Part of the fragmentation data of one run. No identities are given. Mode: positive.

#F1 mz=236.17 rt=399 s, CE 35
```text
- 86.19, 100
- 118.14, 73
- 119.24, 48
- 87.19, 16
- 218.14, 4
- 132.23, 4
- 133.31, 3
- 179.21, 2
```

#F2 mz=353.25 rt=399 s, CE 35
```text
- 236.17, 100
- 235.06, 89
- 307.31, 16
- 335.21, 12
- 308.10, 9
- 261.28, 7
- 263.06, 6
- 118.10, 6
- 161.49, 4
- 119.25, 3
- 192.93, 3
- 175.17, 3
- 243.23, 2
- 163.09, 2
```

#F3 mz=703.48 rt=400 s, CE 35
```text
- 548.59, 100
- 458.35, 54
- 256.76, 54
- 539.23, 51
- 596.19, 40
- 585.54, 35
- 605.08, 33
- 457.15, 33
- 566.61, 32
- 532.79, 30
- 474.93, 25
- 482.20, 23
- 284.07, 20
- 639.67, 16
```

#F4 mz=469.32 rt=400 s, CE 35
```text
- 351.86, 100
- 235.12, 51
- 340.08, 5
- 371.31, 5
- 332.85, 2
- 317.24, 1
- 422.89, 1
- 267.02, 1
- 330.97, 1
- 450.88, 1
- 368.36, 1
```

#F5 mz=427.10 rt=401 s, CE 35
```text
- 298.07, 100
- 409.15, 3
- 352.14, 2
- 235.13, 2
- 177.08, 1
```

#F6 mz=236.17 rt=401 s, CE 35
```text
- 86.15, 100
- 118.14, 23
- 87.25, 9
- 119.25, 5
- 218.22, 2
- 179.09, 2
- 132.24, 1
```

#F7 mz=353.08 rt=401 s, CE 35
```text
- 235.19, 100
- 118.28, 15
- 335.14, 9
- 231.97, 8
- 243.26, 6
- 231.08, 6
- 173.70, 6
- 307.41, 5
- 308.10, 5
- 162.20, 5
- 174.61, 4
- 234.58, 4
- 254.99, 4
- 248.98, 3
```

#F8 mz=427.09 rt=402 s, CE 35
```text
- 298.04, 100
- 409.14, 3
- 352.18, 2
- 235.09, 2
```

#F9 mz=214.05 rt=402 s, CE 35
```text
- 120.05, 100
- 191.10, 51
- 205.60, 43
- 169.49, 29
- 74.12, 21
- 73.19, 20
- 160.44, 18
- 182.49, 14
- 177.15, 11
- 146.69, 10
- 179.18, 5
- 130.13, 5
- 196.07, 2
- 154.20, 2
```

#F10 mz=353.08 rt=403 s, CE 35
```text
- 231.07, 100
- 235.18, 91
- 254.91, 63
- 232.08, 43
- 307.02, 32
- 162.26, 31
- 335.01, 24
- 191.17, 24
- 118.21, 18
- 272.20, 17
- 343.84, 16
- 308.12, 15
- 174.09, 15
- 199.28, 14
```

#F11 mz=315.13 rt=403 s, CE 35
```text
- 297.09, 100
- 153.02, 81
- 249.02, 51
- 243.34, 48
- 198.09, 47
- 225.02, 33
- 286.92, 31
- 305.52, 27
- 280.16, 24
- 154.22, 23
- 277.90, 21
- 266.44, 18
- 187.24, 17
- 249.95, 16
```

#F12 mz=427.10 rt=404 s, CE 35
```text
- 298.05, 100
- 409.14, 3
- 352.11, 2
- 235.18, 2
```

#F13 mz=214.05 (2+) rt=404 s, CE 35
```text
- 308.09, 100
- 120.06, 55
- 191.06, 21
- 338.13, 19
- 205.52, 17
- 169.46, 15
- 306.01, 12
- 74.17, 11
- 160.47, 10
- 364.03, 9
- 73.21, 8
- 177.11, 7
- 182.55, 6
- 146.61, 3
```

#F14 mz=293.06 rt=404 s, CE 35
```text
- 258.16, 100
- 275.23, 28
- 274.49, 26
- 243.30, 17
- 185.22, 16
- 218.22, 11
- 123.19, 10
- 242.07, 10
- 261.25, 9
- 101.01, 8
- 160.10, 7
- 250.38, 6
- 265.29, 5
- 177.04, 5
```

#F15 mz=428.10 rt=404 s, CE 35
```text
- 298.03, 100
- 299.02, 15
- 409.11, 2
- 352.04, 2
```

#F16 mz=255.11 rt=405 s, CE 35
```text
- 163.07, 100
- 93.22, 83
- 130.31, 57
- 237.36, 49
- 145.29, 13
- 219.22, 12
- 157.31, 11
- 144.47, 7
- 135.37, 7
- 97.27, 7
- 81.06, 6
- 211.93, 6
- 169.33, 6
- 101.29, 5
```

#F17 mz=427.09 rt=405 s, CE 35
```text
- 298.09, 100
- 409.15, 3
- 352.15, 2
- 235.06, 1
```

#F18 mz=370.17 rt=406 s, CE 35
```text
- 116.18, 100
```

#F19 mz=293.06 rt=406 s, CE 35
```text
- 258.07, 100
- 261.11, 40
- 221.22, 33
- 200.89, 23
- 160.08, 20
- 208.14, 16
- 158.99, 15
- 275.19, 15
- 293.23, 7
- 134.14, 7
- 242.37, 7
- 125.48, 6
- 116.14, 5
```

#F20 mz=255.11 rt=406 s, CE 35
```text
- 162.99, 100
- 93.14, 62
- 130.25, 30
- 237.13, 29
- 145.04, 11
- 237.97, 8
- 171.05, 8
- 135.22, 5
- 161.02, 5
- 201.08, 4
- 195.10, 4
- 181.10, 4
- 218.94, 4
- 218.13, 4
```

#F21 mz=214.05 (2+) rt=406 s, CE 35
```text
- 308.08, 100
- 120.15, 56
- 205.54, 24
- 191.05, 23
- 338.01, 23
- 169.55, 21
- 306.04, 13
- 363.99, 11
- 74.11, 11
- 160.51, 9
- 73.17, 8
- 177.06, 8
- 182.51, 8
- 130.23, 4
```

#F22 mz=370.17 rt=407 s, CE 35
```text
- 116.14, 100
```

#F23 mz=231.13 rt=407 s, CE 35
```text
- 116.13, 100
```

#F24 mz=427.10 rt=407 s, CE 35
```text
- 298.04, 100
- 409.12, 3
- 352.15, 2
- 235.07, 1
```

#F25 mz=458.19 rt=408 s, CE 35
```text
- 203.27, 100
- 277.52, 91
- 289.06, 84
- 309.23, 82
- 204.19, 70
- 362.93, 55
- 295.94, 49
- 259.88, 28
```

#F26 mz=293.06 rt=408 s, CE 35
```text
- 258.06, 100
- 116.51, 20
- 277.45, 15
- 130.21, 13
- 275.30, 13
- 274.26, 13
- 201.10, 8
```

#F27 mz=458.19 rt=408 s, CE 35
```text
- 296.22, 100
- 295.37, 45
- 342.82, 38
```

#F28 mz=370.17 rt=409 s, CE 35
```text
- 116.11, 100
```

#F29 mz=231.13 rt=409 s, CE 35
```text
- 116.21, 100
- 185.10, 3
- 213.19, 1
```

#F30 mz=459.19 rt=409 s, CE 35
```text
- 277.81, 100
- 440.13, 51
- 295.98, 40
- 325.31, 30
- 295.10, 18
- 441.02, 17
- 276.83, 11
- 226.74, 10
- 368.13, 9
```

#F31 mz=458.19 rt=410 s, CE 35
```text
- 295.94, 100
- 325.07, 56
- 350.31, 45
- 186.98, 34
- 295.11, 27
- 277.80, 23
- 440.54, 14
```

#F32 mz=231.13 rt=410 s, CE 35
```text
- 116.13, 100
```

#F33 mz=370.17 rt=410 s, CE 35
```text
- 116.15, 100
```

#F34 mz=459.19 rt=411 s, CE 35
```text
- 439.89, 100
- 278.76, 35
```

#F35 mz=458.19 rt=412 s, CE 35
```text
- 277.97, 100
- 421.98, 75
```

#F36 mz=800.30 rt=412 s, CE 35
```text
- 783.52, 100
```

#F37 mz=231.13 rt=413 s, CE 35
```text
- 116.22, 100
```

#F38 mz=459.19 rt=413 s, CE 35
```text
- 237.29, 100
```

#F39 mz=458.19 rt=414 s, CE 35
```text
- 295.65, 100
- 276.92, 79
- 439.69, 67
- 367.09, 45
```

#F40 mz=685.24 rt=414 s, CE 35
```text
- 429.15, 100
- 324.71, 73
```

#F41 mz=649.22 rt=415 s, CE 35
```text
- 324.76, 100
```

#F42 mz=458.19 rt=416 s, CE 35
```text
- 440.40, 100
- 325.29, 41
- 402.28, 33
- 295.84, 29
- 289.15, 22
```

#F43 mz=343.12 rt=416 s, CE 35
```text
- 324.94, 100
- 288.92, 86
- 180.03, 38
- 315.38, 29
- 194.17, 18
- 289.77, 17
- 253.55, 13
- 326.20, 9
- 271.05, 9
- 284.14, 8
- 240.59, 8
- 144.80, 7
- 162.79, 6
- 122.83, 6
```

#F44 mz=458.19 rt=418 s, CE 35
```text
- 311.05, 100
- 327.82, 39
- 333.99, 30
```

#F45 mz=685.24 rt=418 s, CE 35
```text
- 356.30, 100
- 430.00, 61
```

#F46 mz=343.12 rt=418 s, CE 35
```text
- 324.99, 100
- 288.96, 45
- 163.02, 21
- 314.96, 20
- 179.97, 18
- 271.10, 17
- 287.87, 15
- 325.82, 14
- 327.22, 14
- 328.17, 14
- 274.01, 13
- 272.23, 11
- 145.10, 9
- 323.56, 9
```

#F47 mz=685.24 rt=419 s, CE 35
```text
- 281.26, 100
```

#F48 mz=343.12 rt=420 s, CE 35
```text
- 325.13, 100
- 289.23, 55
- 326.04, 28
- 324.47, 28
- 289.90, 26
- 315.04, 19
- 275.22, 18
- 180.04, 18
- 260.12, 14
- 163.21, 14
- 259.14, 11
- 126.59, 11
- 181.24, 10
- 247.81, 9
```

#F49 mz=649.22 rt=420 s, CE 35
```text
- 486.70, 100
- 193.13, 71
- 323.79, 63
```

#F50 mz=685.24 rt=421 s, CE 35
```text
- 667.13, 100
- 430.08, 72
- 445.84, 60
- 649.74, 57
```

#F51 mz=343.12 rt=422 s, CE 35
```text
- 324.94, 100
- 315.08, 43
- 326.00, 25
- 290.00, 24
- 186.81, 23
- 259.30, 15
- 323.69, 14
- 163.37, 13
- 179.93, 12
- 288.64, 12
- 271.14, 11
- 327.34, 11
- 248.43, 10
- 272.41, 8
```

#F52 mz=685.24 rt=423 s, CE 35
```text
- 268.08, 100
- 355.23, 81
- 358.30, 81
```

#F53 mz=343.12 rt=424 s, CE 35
```text
- 324.89, 100
- 325.75, 62
- 289.22, 38
- 290.08, 34
- 162.96, 22
- 327.12, 13
- 275.48, 12
- 326.41, 11
- 260.00, 11
- 180.03, 10
- 287.35, 10
- 287.97, 8
- 270.14, 8
- 268.94, 8
```

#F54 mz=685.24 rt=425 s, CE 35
```text
- 430.30, 100
- 666.50, 58
- 565.29, 36
```

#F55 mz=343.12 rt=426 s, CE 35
```text
- 325.07, 100
- 163.04, 39
- 324.41, 35
- 333.99, 22
- 327.93, 17
- 180.35, 15
- 302.45, 7
- 275.02, 7
- 315.01, 5
- 299.88, 4
- 306.00, 4
- 258.93, 3
- 146.23, 3
- 286.14, 3
```

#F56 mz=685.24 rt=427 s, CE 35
```text
- 504.92, 100
- 282.04, 82
- 522.90, 41
- 356.30, 34
```

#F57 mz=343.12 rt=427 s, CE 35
```text
- 325.06, 100
- 333.82, 87
- 324.35, 54
- 162.96, 50
- 326.05, 39
- 315.13, 23
- 289.94, 21
- 296.74, 20
- 274.05, 18
- 275.21, 14
- 145.10, 14
- 328.16, 12
- 269.20, 10
- 272.37, 8
```

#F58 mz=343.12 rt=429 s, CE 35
```text
- 325.07, 100
- 334.02, 60
- 324.45, 40
- 163.01, 39
- 274.92, 14
- 315.22, 14
- 301.82, 11
- 180.71, 10
- 327.96, 7
- 296.36, 5
- 257.93, 5
- 290.06, 5
- 268.86, 4
- 288.53, 4
```

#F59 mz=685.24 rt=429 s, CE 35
```text
- 667.23, 100
- 342.75, 74
- 638.13, 65
```

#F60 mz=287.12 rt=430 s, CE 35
```text
- 186.05, 100
- 197.10, 17
- 168.12, 12
- 269.18, 6
- 241.13, 6
- 169.13, 5
- 223.11, 3
- 142.21, 1
- 124.20, 1
```

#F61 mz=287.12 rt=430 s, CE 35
```text
- 186.11, 100
- 197.13, 16
- 168.13, 12
- 241.20, 6
- 269.09, 5
- 169.14, 4
- 223.22, 3
- 124.20, 1
- 150.10, 1
- 142.08, 1
```

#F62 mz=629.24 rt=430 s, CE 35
```text
- 480.48, 100
- 224.31, 81
- 295.02, 76
- 450.21, 64
- 582.42, 60
- 287.40, 59
- 611.26, 58
- 479.30, 33
- 234.14, 30
- 570.51, 28
- 186.02, 20
```

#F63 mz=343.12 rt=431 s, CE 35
```text
- 325.12, 100
- 275.17, 44
- 333.85, 44
- 289.01, 38
- 307.14, 35
- 324.38, 34
- 162.95, 29
- 326.40, 23
- 237.06, 22
- 142.36, 22
- 279.82, 20
- 156.29, 17
- 315.11, 16
- 144.41, 13
```

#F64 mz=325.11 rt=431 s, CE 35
```text
- 268.15, 100
- 269.15, 21
- 288.88, 6
- 112.19, 4
- 212.17, 3
- 163.04, 3
- 270.91, 2
- 113.14, 2
- 145.11, 2
- 307.02, 2
- 253.03, 2
- 258.86, 1
- 288.19, 1
- 297.35, 1
```

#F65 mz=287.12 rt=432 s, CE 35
```text
- 186.08, 100
- 197.15, 16
- 168.13, 12
- 241.15, 7
- 269.21, 6
- 169.12, 5
- 223.24, 3
- 124.17, 1
- 142.16, 1
- 150.20, 1
```

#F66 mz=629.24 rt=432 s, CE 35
```text
- 306.06, 100
- 610.27, 78
- 287.26, 77
- 467.28, 77
- 480.22, 54
- 197.22, 51
- 611.26, 44
- 323.72, 44
```

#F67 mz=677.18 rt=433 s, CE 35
```text
- 562.21, 100
- 335.07, 49
- 495.18, 24
- 395.18, 12
```

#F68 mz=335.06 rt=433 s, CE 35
```text
- 123.11, 100
```

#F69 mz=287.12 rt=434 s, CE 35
```text
- 186.06, 100
- 197.06, 17
- 168.14, 13
- 269.15, 7
- 241.22, 6
- 169.13, 5
- 223.22, 3
- 124.27, 2
```

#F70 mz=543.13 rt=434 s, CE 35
```text
- 381.12, 100
- 363.12, 53
```

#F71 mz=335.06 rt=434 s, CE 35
```text
- 123.08, 100
```

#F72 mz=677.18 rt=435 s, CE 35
```text
- 545.06, 100
- 658.17, 75
- 514.89, 64
- 385.98, 57
- 642.21, 53
- 448.29, 46
- 349.88, 41
- 335.01, 37
- 529.89, 35
- 449.53, 31
- 491.12, 28
- 501.13, 28
- 497.14, 23
- 491.76, 23
```

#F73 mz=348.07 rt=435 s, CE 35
```text
- 136.09, 100
- 119.07, 6
- 216.24, 1
```

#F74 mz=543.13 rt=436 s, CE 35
```text
- 381.05, 100
- 363.10, 44
- 525.06, 2
```

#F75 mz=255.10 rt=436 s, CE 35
```text
- 123.10, 100
```

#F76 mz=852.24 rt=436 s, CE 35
```text
- 348.11, 100
- 833.30, 23
- 509.14, 22
- 363.05, 18
- 671.41, 18
- 599.23, 18
- 346.09, 17
- 364.72, 17
- 791.43, 17
- 347.32, 16
- 529.11, 12
- 587.11, 10
- 689.29, 10
- 636.33, 9
```

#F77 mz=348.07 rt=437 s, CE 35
```text
- 136.11, 100
- 119.17, 6
```

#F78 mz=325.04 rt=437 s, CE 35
```text
- 97.12, 100
- 268.15, 69
- 213.00, 46
- 212.34, 16
- 269.21, 15
- 227.16, 13
- 194.95, 8
- 289.02, 3
- 112.12, 2
- 113.16, 2
- 194.04, 2
- 307.07, 2
- 209.10, 1
- 271.06, 1
```

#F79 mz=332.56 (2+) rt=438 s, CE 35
```text
- 123.09, 100
- 541.95, 94
- 524.09, 55
- 170.11, 10
- 232.09, 6
- 136.10, 5
- 428.16, 4
- 152.07, 3
- 314.08, 2
- 318.22, 2
- 106.13, 1
- 201.33, 1
```

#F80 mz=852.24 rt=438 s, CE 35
```text
- 348.11, 100
- 834.27, 32
- 363.98, 29
- 825.51, 29
- 558.42, 17
- 698.32, 16
- 656.90, 11
- 406.80, 11
```

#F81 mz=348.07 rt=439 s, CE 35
```text
- 136.10, 100
- 119.09, 7
- 332.18, 1
```

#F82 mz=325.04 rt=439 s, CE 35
```text
- 268.14, 100
- 97.16, 23
- 269.19, 18
- 213.02, 11
- 207.22, 5
- 212.12, 4
- 227.06, 3
- 118.22, 3
- 307.07, 2
- 194.94, 2
- 112.20, 1
```

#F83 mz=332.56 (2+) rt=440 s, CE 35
```text
- 123.10, 100
- 541.91, 99
- 524.08, 51
- 170.23, 6
- 232.20, 5
- 136.33, 5
- 318.26, 5
- 314.12, 4
- 428.06, 3
- 152.07, 3
- 286.08, 2
- 315.09, 2
- 317.10, 2
- 199.32, 2
```

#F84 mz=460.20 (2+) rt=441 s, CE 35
```text
- 297.83, 100
- 280.21, 68
- 288.83, 48
- 325.10, 38
- 279.59, 28
- 245.09, 28
- 324.41, 26
- 258.62, 21
- 297.21, 21
- 330.06, 21
- 163.03, 20
- 145.10, 19
- 306.84, 13
- 342.79, 10
```

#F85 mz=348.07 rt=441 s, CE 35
```text
- 136.08, 100
- 332.08, 9
- 119.20, 6
- 333.04, 2
- 148.13, 1
- 330.09, 1
- 200.99, 1
```

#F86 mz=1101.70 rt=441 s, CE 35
```text
- 665.24, 100
- 647.11, 35
- 1083.53, 30
- 1043.45, 18
- 485.24, 14
- 486.15, 10
- 607.27, 9
- 339.25, 6
- 892.25, 6
- 988.25, 5
- 514.27, 5
- 391.18, 4
- 970.57, 4
- 632.31, 3
```

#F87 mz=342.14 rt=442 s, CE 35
```text
- 118.23, 100
- 309.96, 16
- 274.15, 9
- 180.02, 8
- 144.11, 6
- 324.03, 4
- 333.14, 3
- 245.21, 3
- 325.09, 3
- 163.04, 2
- 278.16, 1
- 323.37, 1
- 333.91, 1
```

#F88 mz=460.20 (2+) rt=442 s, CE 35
```text
- 297.97, 100
- 324.84, 61
- 280.27, 54
- 279.62, 53
- 289.00, 32
- 162.99, 21
- 145.06, 21
- 297.26, 20
- 258.63, 18
- 330.00, 16
- 442.12, 15
- 331.07, 12
- 443.07, 10
- 328.22, 8
```

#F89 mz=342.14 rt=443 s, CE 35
```text
- 118.20, 100
- 309.96, 20
- 274.07, 9
- 144.19, 8
- 180.17, 6
- 324.19, 2
- 323.34, 2
- 277.77, 2
- 325.10, 1
- 245.27, 1
- 315.10, 1
```

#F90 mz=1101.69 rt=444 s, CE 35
```text
- 665.26, 100
- 647.25, 29
- 1043.34, 24
- 1083.56, 22
- 485.23, 14
- 607.24, 11
- 486.25, 7
- 339.26, 5
- 988.26, 5
- 892.37, 5
- 504.40, 4
- 891.26, 4
- 834.38, 4
- 970.35, 4
```

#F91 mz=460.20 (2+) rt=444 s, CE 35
```text
- 280.09, 100
- 298.03, 93
- 324.66, 81
- 288.89, 51
- 163.09, 39
- 297.43, 33
- 279.48, 28
- 145.09, 17
- 306.48, 17
- 259.07, 14
- 258.35, 12
- 253.06, 9
- 162.45, 7
- 331.11, 7
```

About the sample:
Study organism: Spinacia oleracea
Instrument: LTQ-FT (Thermo Fisher Scientific)
Run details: organism: Spinacia oleracea; treatment: normal film; cultivar: Nihon; tissue: leaf
